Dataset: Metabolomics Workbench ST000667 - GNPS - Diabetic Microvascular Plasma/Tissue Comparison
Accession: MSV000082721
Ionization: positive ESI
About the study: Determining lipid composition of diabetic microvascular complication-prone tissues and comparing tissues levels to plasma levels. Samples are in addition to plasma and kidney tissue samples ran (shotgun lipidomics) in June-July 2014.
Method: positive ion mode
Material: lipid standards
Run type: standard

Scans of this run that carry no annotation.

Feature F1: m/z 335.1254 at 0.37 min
<pre>
> 104.987 | 493
> 171.011 | 456
> 186.984 | 357
> 206.966 | 45
> 214.975 | 58
> 253.010 | 999
> 268.983 | 251
</pre>

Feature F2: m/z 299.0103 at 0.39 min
<pre>
> 130.939 | 69
> 135.003 | 999
> 180.977 | 49
> 187.004 | 151
> 217.017 | 474
> 217.081 | 125
> 217.110 | 52
> 238.999 | 614
> 299.009 | 543
</pre>

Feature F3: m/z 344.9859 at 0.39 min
<pre>
> 104.993 | 220
> 262.981 | 999
> 344.984 | 759
</pre>

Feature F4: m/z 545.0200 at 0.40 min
<pre>
> 135.002 | 308
> 186.995 | 192
> 217.033 | 66
> 238.999 | 156
> 269.014 | 55
> 299.011 | 999
> 321.000 | 177
> 321.016 | 40
> 321.033 | 60
> 381.018 | 175
> 381.087 | 165
> 403.007 | 101
> 462.950 | 109
> 462.971 | 249
> 463.007 | 544
> 484.973 | 74
> 485.002 | 99
> 485.031 | 111
> 485.208 | 124
> 545.013 | 566
</pre>

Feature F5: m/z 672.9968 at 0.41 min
<pre>
> 128.953 | 43
> 262.982 | 359
> 344.986 | 999
> 345.026 | 70
> 426.984 | 167
> 451.005 | 101
> 508.990 | 863
> 568.886 | 90
> 591.009 | 173
> 610.979 | 70
> 612.930 | 70
> 613.014 | 70
> 625.005 | 71
> 670.868 | 49
> 673.003 | 566
</pre>

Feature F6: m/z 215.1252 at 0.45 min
<pre>
> 67.056 | 12
> 69.962 | 21
> 71.941 | 26
> 95.088 | 18
> 109.103 | 10
> 113.951 | 227
> 131.961 | 104
> 141.959 | 18
> 151.149 | 10
> 154.125 | 17
> 154.977 | 187
> 155.109 | 30
> 172.987 | 18
> 174.007 | 26
> 215.126 | 999
</pre>

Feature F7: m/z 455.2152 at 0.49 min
<pre>
> 69.046 | 640
> 105.070 | 40
> 387.179 | 111
> 455.217 | 999
</pre>

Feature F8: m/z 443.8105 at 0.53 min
<pre>
> 59.050 | 70
> 59.064 | 52
> 117.092 | 107
> 175.134 | 105
> 176.125 | 45
> 176.135 | 132
> 234.178 | 52
> 425.119 | 123
> 426.314 | 999
</pre>

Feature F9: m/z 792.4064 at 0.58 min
<pre>
> 105.070 | 91
> 267.122 | 78
> 268.125 | 64
> 387.178 | 730
> 388.183 | 999
> 389.185 | 606
> 404.206 | 439
> 405.209 | 554
> 406.210 | 388
</pre>

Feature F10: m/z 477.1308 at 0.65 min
<pre>
> 60.070 | 5
> 120.094 | 7
> 172.939 | 9
> 199.019 | 19
> 208.992 | 19
> 298.956 | 11
> 312.910 | 12
> 334.917 | 24
> 336.971 | 110
> 343.071 | 49
> 354.962 | 50
> 416.215 | 102
> 416.910 | 41
> 416.968 | 14
> 417.193 | 41
> 417.219 | 41
> 434.974 | 42
> 477.134 | 999
</pre>

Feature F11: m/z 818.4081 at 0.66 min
<pre>
> 119.086 | 102
> 281.140 | 57
> 387.179 | 238
> 404.205 | 138
> 415.210 | 999
> 432.237 | 495
> 818.407 | 256
</pre>

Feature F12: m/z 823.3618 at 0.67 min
<pre>
> 409.162 | 218
> 437.192 | 999
> 823.368 | 255
</pre>

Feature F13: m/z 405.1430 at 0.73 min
<pre>
> 105.070 | 161
> 106.073 | 145
> 119.045 | 63
> 121.064 | 172
> 122.068 | 83
> 129.055 | 44
> 175.012 | 41
> 239.003 | 48
> 240.909 | 138
> 268.132 | 196
> 332.141 | 42
> 360.956 | 59
> 388.181 | 999
</pre>

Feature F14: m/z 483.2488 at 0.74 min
<pre>
> 69.047 | 408
> 119.086 | 192
> 133.089 | 20
> 135.080 | 39
> 281.143 | 44
> 283.179 | 24
> 397.198 | 19
> 415.211 | 403
> 466.375 | 23
> 481.721 | 26
> 483.249 | 999
</pre>

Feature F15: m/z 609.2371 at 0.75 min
<pre>
> 116.969 | 77
> 195.035 | 999
> 609.236 | 439
</pre>

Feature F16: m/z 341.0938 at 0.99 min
<pre>
> 59.065 | 56
> 65.040 | 16
> 98.973 | 10
> 161.849 | 19
> 218.952 | 57
> 219.021 | 22
> 220.938 | 58
> 221.010 | 43
> 228.091 | 88
> 229.035 | 29
> 233.040 | 30
> 236.982 | 30
> 238.875 | 15
> 260.959 | 47
> 265.069 | 32
> 279.036 | 49
> 280.926 | 122
> 296.953 | 50
> 324.257 | 17
> 341.093 | 999
</pre>

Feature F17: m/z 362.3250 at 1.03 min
<pre>
> 98.977 | 19
> 105.034 | 75
> 106.038 | 43
> 107.039 | 22
> 132.099 | 13
> 146.117 | 16
> 163.074 | 172
> 164.079 | 161
> 165.081 | 141
> 172.942 | 25
> 212.242 | 15
> 216.936 | 12
> 238.251 | 11
> 240.984 | 22
> 241.987 | 60
> 256.267 | 16
> 259.999 | 11
> 260.963 | 16
> 300.289 | 261
> 320.971 | 15
> 327.196 | 15
> 327.253 | 32
> 345.161 | 105
> 345.225 | 23
> 362.324 | 999
</pre>

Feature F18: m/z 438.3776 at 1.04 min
<pre>
> 89.059 | 105
> 133.086 | 258
> 177.114 | 48
> 195.032 | 86
> 195.122 | 65
> 239.148 | 999
> 239.183 | 42
> 244.263 | 48
> 256.965 | 100
> 257.960 | 78
> 275.976 | 45
> 421.335 | 55
> 421.355 | 217
> 438.372 | 841
</pre>

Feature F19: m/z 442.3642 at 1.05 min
<pre>
> 59.063 | 480
> 83.089 | 53
> 100.113 | 300
> 216.943 | 214
> 233.170 | 44
> 256.956 | 233
> 273.111 | 96
> 274.277 | 337
> 338.994 | 214
> 381.959 | 360
> 384.267 | 114
> 407.215 | 59
> 407.233 | 117
> 407.255 | 59
> 424.947 | 60
> 425.306 | 999
</pre>

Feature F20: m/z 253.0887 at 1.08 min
<pre>
> 59.063 | 466
> 88.938 | 41
> 116.968 | 822
> 134.979 | 87
> 195.036 | 999
> 253.091 | 144
</pre>

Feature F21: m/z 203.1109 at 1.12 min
<pre>
> 82.999 | 767
> 91.054 | 47
> 98.977 | 74
> 101.009 | 999
> 102.094 | 50
> 111.010 | 104
> 119.020 | 264
> 120.942 | 81
> 129.069 | 56
> 130.966 | 85
> 133.101 | 43
> 138.949 | 44
> 142.086 | 44
> 142.970 | 98
> 143.019 | 226
> 143.037 | 88
> 143.056 | 572
> 145.086 | 45
> 152.060 | 76
> 160.968 | 47
> 161.032 | 156
> 161.068 | 472
> 161.967 | 214
> 173.106 | 54
> 184.990 | 84
> 185.040 | 50
> 185.049 | 56
> 203.111 | 345
</pre>

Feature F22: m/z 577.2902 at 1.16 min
<pre>
> 59.062 | 111
> 121.062 | 8
> 133.084 | 11
> 166.095 | 11
> 195.037 | 24
> 195.050 | 23
> 221.135 | 11
> 233.193 | 15
> 234.192 | 12
> 278.219 | 31
> 298.954 | 47
> 316.906 | 17
> 368.920 | 9
> 374.937 | 71
> 394.906 | 15
> 394.926 | 19
> 412.944 | 10
> 430.899 | 10
> 453.921 | 21
> 456.906 | 10
> 456.940 | 178
> 472.986 | 48
> 474.944 | 43
> 516.935 | 11
> 516.970 | 46
> 560.390 | 145
> 577.290 | 999
</pre>

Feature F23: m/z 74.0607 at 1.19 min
<pre>
> 58.034 | 114
> 59.038 | 38
> 59.045 | 19
> 74.062 | 999
</pre>

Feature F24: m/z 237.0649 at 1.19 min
<pre>
> 88.937 | 74
> 98.975 | 221
> 114.953 | 71
> 116.968 | 999
> 134.977 | 93
> 158.997 | 129
> 159.031 | 99
> 195.035 | 904
</pre>

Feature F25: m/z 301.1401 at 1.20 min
<pre>
> 98.978 | 42
> 132.936 | 40
> 138.967 | 33
> 180.979 | 520
> 188.995 | 29
> 198.982 | 29
> 240.998 | 83
> 241.034 | 104
> 241.051 | 36
> 258.921 | 22
> 282.966 | 23
> 301.143 | 999
</pre>

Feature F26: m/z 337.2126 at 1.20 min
<pre>
> 59.063 | 999
> 98.976 | 75
> 157.015 | 67
> 174.879 | 41
> 216.949 | 761
> 234.960 | 160
> 256.965 | 167
> 274.973 | 51
> 276.947 | 74
> 277.003 | 51
> 279.092 | 219
> 295.037 | 49
> 337.214 | 203
</pre>

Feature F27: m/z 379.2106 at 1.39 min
<pre>
> 149.023 | 147
> 154.935 | 93
> 172.944 | 108
> 196.942 | 69
> 214.954 | 999
> 232.964 | 180
> 256.964 | 329
> 256.999 | 115
> 257.968 | 67
> 258.944 | 119
> 258.967 | 247
> 274.976 | 127
> 275.012 | 130
> 276.951 | 65
> 298.952 | 72
> 318.963 | 95
> 318.995 | 58
> 319.007 | 58
</pre>

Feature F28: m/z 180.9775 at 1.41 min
<pre>
> 56.969 | 180
> 64.979 | 77
> 71.952 | 101
> 78.954 | 64
> 79.980 | 43
> 97.956 | 118
> 98.976 | 999
> 102.971 | 97
> 103.956 | 260
> 116.984 | 78
> 120.971 | 79
> 121.969 | 326
> 122.977 | 186
> 131.960 | 110
> 139.972 | 132
> 140.000 | 377
> 140.987 | 57
> 152.063 | 118
> 162.973 | 153
> 163.962 | 61
> 180.977 | 525
</pre>

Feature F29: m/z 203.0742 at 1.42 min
<pre>
> 82.999 | 662
> 84.004 | 51
> 98.975 | 56
> 101.009 | 999
> 102.954 | 68
> 119.018 | 175
> 125.002 | 50
> 143.020 | 241
> 143.055 | 455
> 161.069 | 246
> 161.966 | 185
> 167.967 | 58
> 173.103 | 177
> 185.049 | 61
</pre>

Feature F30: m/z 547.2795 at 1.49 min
<pre>
> 59.063 | 201
> 133.087 | 10
> 291.228 | 9
> 292.232 | 12
> 324.905 | 9
> 403.229 | 9
> 427.013 | 42
> 445.023 | 10
> 487.036 | 23
> 530.263 | 18
> 530.375 | 74
> 545.520 | 8
> 547.279 | 999
</pre>

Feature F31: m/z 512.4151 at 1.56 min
<pre>
> 89.061 | 48
> 133.086 | 113
> 177.112 | 51
> 221.139 | 39
> 283.174 | 33
> 306.877 | 15
> 309.186 | 22
> 327.201 | 367
> 327.288 | 254
> 347.902 | 17
> 390.966 | 15
> 391.978 | 41
> 451.995 | 18
> 495.304 | 18
> 495.385 | 140
> 512.415 | 999
</pre>

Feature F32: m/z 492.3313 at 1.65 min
<pre>
> 86.098 | 61
> 163.016 | 62
> 251.045 | 208
> 307.109 | 324
> 363.171 | 801
> 419.233 | 509
> 433.271 | 177
> 475.296 | 999
</pre>

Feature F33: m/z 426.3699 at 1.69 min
<pre>
> 59.063 | 310
> 100.116 | 41
> 101.056 | 29
> 109.104 | 42
> 149.023 | 50
> 172.978 | 34
> 195.036 | 113
> 232.980 | 35
> 239.149 | 45
> 240.152 | 54
> 241.157 | 117
> 279.031 | 29
> 279.942 | 53
> 303.955 | 51
> 305.896 | 41
> 307.969 | 41
> 321.972 | 31
> 324.020 | 94
> 364.982 | 33
> 366.055 | 44
> 366.151 | 33
> 368.348 | 44
> 382.017 | 45
> 408.316 | 59
> 408.334 | 35
> 409.277 | 129
> 409.329 | 182
> 426.364 | 999
</pre>

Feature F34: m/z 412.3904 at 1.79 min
<pre>
> 59.063 | 625
> 100.115 | 105
> 148.888 | 102
> 149.024 | 182
> 175.014 | 76
> 217.019 | 250
> 218.018 | 155
> 232.982 | 391
> 250.994 | 120
> 274.937 | 213
> 285.887 | 71
> 291.968 | 72
> 292.945 | 72
> 293.003 | 515
> 310.974 | 157
> 311.013 | 106
> 312.907 | 65
> 338.969 | 87
> 352.035 | 152
> 352.060 | 98
> 353.938 | 241
> 377.305 | 71
> 384.978 | 123
> 395.236 | 140
> 395.261 | 135
> 395.281 | 73
> 395.326 | 146
> 412.387 | 999
</pre>

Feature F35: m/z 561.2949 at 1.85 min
<pre>
> 59.063 | 128
> 248.908 | 33
> 272.906 | 35
> 274.898 | 43
> 282.971 | 38
> 334.896 | 30
> 338.879 | 32
> 367.268 | 41
> 374.938 | 50
> 374.976 | 52
> 376.980 | 36
> 378.936 | 78
> 396.943 | 70
> 423.079 | 53
> 432.946 | 42
> 440.883 | 47
> 440.959 | 244
> 440.989 | 35
> 441.025 | 39
> 456.956 | 43
> 456.982 | 85
> 457.134 | 35
> 492.948 | 31
> 500.917 | 68
> 500.959 | 32
> 501.096 | 82
> 501.268 | 68
> 561.291 | 999
</pre>

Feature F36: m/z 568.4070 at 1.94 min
<pre>
> 184.073 | 128
> 492.343 | 74
> 510.354 | 999
> 568.407 | 102
</pre>

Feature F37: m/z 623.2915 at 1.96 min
<pre>
> 104.108 | 114
> 195.034 | 12
> 251.959 | 14
> 297.017 | 13
> 371.055 | 48
> 429.107 | 17
> 430.167 | 33
> 448.180 | 39
> 450.983 | 22
> 460.169 | 12
> 492.338 | 119
> 504.199 | 51
> 507.251 | 197
> 510.352 | 25
> 519.014 | 12
> 525.258 | 18
> 546.217 | 11
> 561.309 | 20
> 563.240 | 22
> 563.275 | 238
> 565.092 | 10
> 605.288 | 12
> 623.297 | 999
</pre>

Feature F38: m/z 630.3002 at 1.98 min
<pre>
> 104.108 | 20
> 146.984 | 15
> 203.007 | 39
> 262.084 | 64
> 304.024 | 17
> 360.044 | 16
> 445.202 | 36
> 455.184 | 20
> 467.188 | 19
> 473.265 | 83
> 496.752 | 55
> 510.356 | 16
> 513.202 | 32
> 514.266 | 32
> 517.750 | 18
> 527.202 | 361
> 532.336 | 268
> 545.209 | 37
> 548.304 | 109
> 569.294 | 20
> 570.271 | 44
> 570.300 | 18
> 572.273 | 86
> 589.296 | 25
> 590.306 | 37
> 600.322 | 24
> 610.334 | 18
> 630.302 | 999
</pre>

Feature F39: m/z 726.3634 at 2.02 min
<pre>
> 473.263 | 194
> 532.335 | 999
> 706.291 | 59
> 726.362 | 114
</pre>

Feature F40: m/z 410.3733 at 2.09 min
<pre>
> 59.063 | 453
> 149.023 | 358
> 167.034 | 43
> 261.149 | 22
> 279.158 | 30
> 393.226 | 127
> 393.323 | 22
> 410.372 | 999
</pre>

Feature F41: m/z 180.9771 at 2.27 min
<pre>
> 63.930 | 77
> 64.933 | 310
> 77.035 | 338
> 98.977 | 999
> 103.957 | 294
> 116.984 | 104
> 121.967 | 425
> 123.045 | 427
> 123.063 | 107
> 139.966 | 342
</pre>

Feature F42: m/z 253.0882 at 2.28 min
<pre>
> 59.062 | 426
> 116.968 | 791
> 134.979 | 71
> 152.989 | 51
> 195.036 | 999
> 253.087 | 131
</pre>

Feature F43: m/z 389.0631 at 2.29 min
<pre>
> 116.968 | 291
> 134.978 | 41
> 152.989 | 49
> 195.035 | 999
> 371.057 | 201
> 389.063 | 146
</pre>

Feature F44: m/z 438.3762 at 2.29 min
<pre>
> 89.063 | 135
> 133.086 | 183
> 177.113 | 62
> 195.035 | 37
> 239.147 | 910
> 256.966 | 65
> 257.971 | 54
> 274.976 | 89
> 396.051 | 53
> 421.316 | 62
> 421.347 | 403
> 438.382 | 999
</pre>

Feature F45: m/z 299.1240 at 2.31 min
<pre>
> 57.072 | 57
> 59.062 | 106
> 96.952 | 161
> 98.975 | 88
> 130.938 | 798
> 136.932 | 186
> 153.011 | 45
> 158.995 | 86
> 159.030 | 63
> 178.979 | 46
> 180.978 | 99
> 187.001 | 999
> 196.956 | 67
> 216.949 | 84
> 217.018 | 512
> 219.052 | 64
> 239.000 | 736
> 243.062 | 358
> 265.260 | 56
> 280.925 | 40
> 281.247 | 53
> 282.275 | 344
> 299.124 | 640
</pre>

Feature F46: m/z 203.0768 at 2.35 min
<pre>
> 61.933 | 145
> 81.071 | 54
> 82.999 | 999
> 101.009 | 866
> 101.037 | 48
> 102.956 | 142
> 119.017 | 130
> 120.940 | 65
> 143.019 | 224
> 143.054 | 672
> 144.019 | 57
> 161.032 | 45
> 161.066 | 419
> 161.096 | 53
> 161.959 | 45
> 161.968 | 57
> 170.076 | 46
> 173.105 | 156
> 185.131 | 198
> 186.053 | 93
> 186.116 | 146
> 188.131 | 114
</pre>

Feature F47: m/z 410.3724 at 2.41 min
<pre>
> 59.062 | 323
> 71.088 | 66
> 113.134 | 54
> 115.076 | 76
> 121.029 | 42
> 149.023 | 999
> 167.034 | 112
> 201.934 | 41
> 261.144 | 140
> 279.165 | 75
> 350.003 | 42
> 393.227 | 456
> 393.325 | 64
> 410.371 | 609
</pre>

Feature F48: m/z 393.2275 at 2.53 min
<pre>
> 59.068 | 64
> 115.074 | 68
> 140.967 | 50
> 149.023 | 999
> 150.027 | 51
> 167.034 | 81
> 174.943 | 111
> 195.037 | 227
> 202.993 | 120
> 206.982 | 91
> 216.953 | 224
> 234.956 | 96
> 253.088 | 234
> 270.957 | 104
> 279.181 | 140
> 288.965 | 107
> 289.957 | 107
> 310.914 | 148
> 310.973 | 111
> 314.986 | 149
> 325.283 | 151
> 332.863 | 421
> 332.949 | 258
> 332.968 | 153
> 332.991 | 153
> 333.279 | 77
> 374.947 | 213
> 375.047 | 122
</pre>

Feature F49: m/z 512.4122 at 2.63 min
<pre>
> 89.061 | 33
> 133.085 | 110
> 177.109 | 38
> 221.134 | 14
> 239.154 | 33
> 327.201 | 333
> 390.968 | 17
> 392.290 | 21
> 452.291 | 20
> 452.308 | 74
> 495.228 | 19
> 495.391 | 133
> 510.739 | 16
> 512.415 | 999
</pre>

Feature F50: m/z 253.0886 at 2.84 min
<pre>
> 59.063 | 365
> 116.968 | 701
> 134.979 | 63
> 195.036 | 999
> 253.089 | 123
</pre>

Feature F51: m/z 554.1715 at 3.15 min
<pre>
> 207.032 | 57
> 223.063 | 277
> 266.999 | 158
> 281.050 | 209
> 297.083 | 68
> 355.069 | 705
> 371.101 | 999
> 519.136 | 40
> 537.145 | 76
> 554.175 | 225
</pre>
